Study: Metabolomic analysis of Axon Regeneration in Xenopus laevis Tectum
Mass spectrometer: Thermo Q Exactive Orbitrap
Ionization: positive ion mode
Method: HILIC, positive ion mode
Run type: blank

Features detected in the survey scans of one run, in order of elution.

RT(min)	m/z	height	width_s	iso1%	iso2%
4.51	83.0678	6.2e4	18	-	-
4.53	210.1691	1.4e5	33	-	-
4.53	171.1485	1.2e5	26	-	-
4.53	127.0863	9.6e4	21	-	-
4.53	291.2152	6.4e4	24	-	-
4.53	476.3044	5.3e4	8	-	-
4.53	155.1303	5.2e4	19	-	-
4.53	312.2154	4.8e4	28	-	-
4.53	225.1587	4.2e4	15	-	-
4.55	82.0484	3.8e5	16	-	-
4.55	220.2051	6.6e4	41	-	-
4.56	124.1118	7.2e4	33	-	-
4.58	182.1897	4.9e5	18	14	-
4.58	139.1224	4.7e5	8	-	-
4.58	308.2417	3.3e5	39	21	-
4.58	170.1225	3.3e5	4	-	-
4.58	183.1615	3.3e5	4	-	-
4.58	300.3247	2.8e5	14	24	-
4.58	99.0917	2.1e5	4	-	-
4.58	300.2003	1.8e5	4	-	-
4.58	256.1743	1.8e5	14	-	-
4.58	360.3607	1.5e5	4	-	-
4.58	146.1169	1.5e5	4	-	-
4.58	143.1174	1.4e5	8	-	-
4.58	270.3143	1.3e5	16	-	-
4.58	532.3819	1.3e5	4	-	-
4.58	115.0864	1.3e5	12	-	-
4.58	101.1074	1.2e5	4	-	-
4.58	313.1969	1.2e5	4	-	-
4.58	388.2523	1.2e5	13	-	-
4.58	620.4339	1.1e5	4	-	-
4.58	185.1586	1.0e5	4	-	-
4.58	305.1556	9.3e4	9	-	-
4.58	320.2877	9.1e4	4	-	-
4.58	488.3560	8.8e4	14	-	-
4.58	228.2676	8.7e4	4	-	-
4.58	664.4601	7.9e4	18	-	-
4.58	114.1042	7.5e4	17	-	-
4.58	128.1178	7.5e4	7	-	-
4.58	314.3038	6.6e4	13	-	-
4.58	285.2888	6.1e4	18	-	-
4.58	346.3087	5.3e4	6	-	-
4.58	137.1068	5.2e4	34	-	-
4.58	319.2941	4.8e4	28	-	-
4.58	180.1739	4.8e4	27	-	-
4.58	752.5119	4.8e4	23	-	-
4.58	242.2831	4.4e4	18	-	-
4.58	269.2140	4.2e4	38	-	-
4.58	165.1380	4.2e4	17	-	-
4.59	208.1535	4.6e4	32	-	-
4.60	151.0959	6.7e4	36	-	-
4.63	110.0600	4.7e4	17	-	-
4.63	197.0065	4.6e4	18	-	-
4.63	140.1065	4.6e4	36	-	-
4.63	187.1070	4.5e4	13	-	-
4.63	131.1620	4.3e4	11	-	-
4.65	240.1795	4.9e5	7	12	-
4.65	157.0966	4.9e5	7	10	-
4.65	352.1808	4.3e5	8	25	-
4.65	168.1125	4.0e5	8	-	-
4.65	196.1437	3.7e5	7	13	-
4.65	329.3148	3.3e5	5	24	-
4.65	141.1017	2.9e5	8	-	-
4.65	158.1534	2.7e5	18	-	-
4.65	199.0004	2.6e5	7	-	-
4.65	318.2908	2.5e5	8	-	-
4.65	296.2418	2.5e5	8	19	-
4.65	130.0971	2.4e5	6	-	-
4.65	193.1328	2.2e5	8	12	-
4.65	169.1329	2.1e5	8	-	-
4.65	324.1497	2.0e5	8	22	-
4.65	120.1017	2.0e5	14	-	-
4.65	268.2106	1.9e5	39	-	-
4.65	233.1737	1.8e5	21	-	-
4.65	124.0754	1.7e5	12	-	-
4.65	127.1226	1.6e5	8	-	-
4.65	284.2054	1.6e5	8	-	-
4.65	278.2314	1.5e5	6	76	-
4.65	319.1349	1.4e5	9	-	-
4.65	182.1281	1.3e5	8	-	-
4.65	109.0760	1.3e5	12	-	-
4.65	164.1275	1.3e5	8	-	-
4.65	336.2729	1.3e5	5	-	-
4.65	168.1225	1.2e5	36	-	-
4.65	344.2264	1.1e5	5	-	-
4.65	160.1326	1.1e5	8	-	-
4.65	144.1378	1.1e5	18	-	-
4.65	140.0943	1.1e5	15	-	-
4.65	194.1281	9.9e4	11	-	-
4.65	153.1380	9.7e4	17	-	-
4.65	202.1793	9.6e4	8	-	-
4.65	125.0706	9.4e4	12	-	-
4.65	200.9958	9.0e4	13	-	-
4.65	256.0239	8.9e4	12	-	-
4.65	363.1608	8.8e4	10	-	-
4.65	298.1847	8.5e4	12	-	-
4.65	138.0908	8.2e4	41	-	-
4.65	358.2054	8.0e4	11	-	-
4.65	178.1219	8.0e4	26	-	-
4.65	131.1175	7.7e4	13	-	-
